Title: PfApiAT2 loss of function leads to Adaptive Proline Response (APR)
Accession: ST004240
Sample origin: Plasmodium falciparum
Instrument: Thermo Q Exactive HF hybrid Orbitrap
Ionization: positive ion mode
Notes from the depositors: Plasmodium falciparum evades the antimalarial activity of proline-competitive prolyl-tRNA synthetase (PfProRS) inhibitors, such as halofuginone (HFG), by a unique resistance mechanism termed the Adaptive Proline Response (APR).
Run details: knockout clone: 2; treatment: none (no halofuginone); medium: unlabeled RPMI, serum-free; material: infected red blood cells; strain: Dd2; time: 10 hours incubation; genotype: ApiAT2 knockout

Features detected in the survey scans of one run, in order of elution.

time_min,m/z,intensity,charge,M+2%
12.50,186.214,4.2e5,-,-
12.50,187.218,2.4e5,1,-
12.51,72.081,1.2e6,-,-
12.51,215.089,3.5e5,-,-
12.52,102.128,9.3e5,-,-
12.52,118.065,6.8e5,-,-
12.54,118.086,1.3e6,-,-
12.55,611.052,2.6e5,-,-
12.55,72.081,1.3e6,-,-
12.56,112.112,9.7e5,-,-
12.59,118.086,1.1e6,-,-
12.59,186.214,4.8e5,-,-
12.59,216.096,2.8e5,-,-
12.62,187.218,2.7e5,-,-
12.62,102.128,1.0e6,-,-
12.63,72.081,1.0e6,-,-
12.65,104.107,2.9e5,-,-
12.66,141.958,7.1e5,1,-
12.66,124.087,3.7e5,-,-
12.67,118.086,1.3e6,-,-
12.67,186.213,5.3e5,-,-
12.68,118.086,1.2e6,-,-
12.68,112.112,7.7e5,-,-
12.69,146.171,3.0e5,-,-
12.69,187.218,2.7e5,-,-
12.71,112.112,7.8e5,-,-
12.71,216.095,2.4e5,-,-
12.71,125.986,1.0e6,-,-
12.72,215.089,3.2e5,-,-
12.73,186.213,5.3e5,-,-
12.73,187.218,2.5e5,-,-
12.74,75.100,4.6e5,-,-
12.75,118.086,1.1e6,-,-
12.75,124.087,3.7e5,-,-
12.76,760.533,5.5e5,-,-
12.76,187.218,2.4e5,-,-
12.77,72.081,1.1e6,-,-
12.77,760.198,2.7e5,-,-
12.78,125.986,9.6e5,-,-
12.78,760.422,4.9e5,3,-
12.79,684.380,2.7e5,-,-
12.79,760.867,3.4e5,-,-
12.80,760.310,4.6e5,3,-
12.81,112.112,7.7e5,-,-
12.81,84.960,4.4e5,-,-
12.82,684.581,2.5e5,-,-
12.82,72.081,1.1e6,-,-
12.82,186.213,5.5e5,-,-
12.82,214.080,4.5e5,-,-
12.82,214.081,4.1e5,-,-
12.83,187.218,2.6e5,-,-
12.85,112.112,8.3e5,-,-
12.85,187.218,2.8e5,-,-
12.85,141.958,7.6e5,-,-
12.87,125.986,1.1e6,-,-
12.87,118.065,7.7e5,-,-
12.87,124.087,4.0e5,-,-
12.87,187.218,2.6e5,-,-
12.88,84.960,4.3e5,-,-
12.89,112.112,8.8e5,-,-
12.89,186.214,5.7e5,-,-
12.91,118.086,1.3e6,-,-
12.92,118.066,6.0e5,-,-
12.92,187.218,2.7e5,-,-
12.92,102.128,9.0e5,-,-
12.93,186.213,5.2e5,-,-
12.96,102.128,8.6e5,-,-
12.97,118.065,6.8e5,-,-
12.98,125.986,1.0e6,1,-
12.98,124.087,3.4e5,-,-
12.98,146.160,2.8e5,-,-
12.98,187.218,2.8e5,-,-
12.98,186.214,5.6e5,-,-
12.98,146.170,2.5e5,-,-
12.99,186.214,5.4e5,-,-
12.99,102.128,8.7e5,-,-
13.00,124.087,3.0e5,-,-
13.01,187.218,2.6e5,-,-
13.03,125.986,9.5e5,-,-
13.03,215.089,3.6e5,-,-
13.03,75.100,5.9e5,-,-
13.04,118.086,1.2e6,-,-
13.04,112.112,7.6e5,-,-
13.04,84.960,4.6e5,-,-
13.04,124.087,3.4e5,1,-
13.04,187.218,2.9e5,-,-
13.04,186.213,6.0e5,-,-
13.05,125.986,9.2e5,-,-
13.08,215.089,3.0e5,-,-
13.09,118.086,1.2e6,-,-
13.09,124.087,3.7e5,-,-
13.09,187.218,2.8e5,-,-
13.09,186.213,5.3e5,-,-
13.09,186.214,4.8e5,-,-
13.13,72.081,9.9e5,-,-
13.14,215.089,3.2e5,-,-
13.14,118.086,1.2e6,-,-
13.15,112.112,7.9e5,-,-
13.15,187.218,2.8e5,-,-
13.16,102.128,8.2e5,-,-
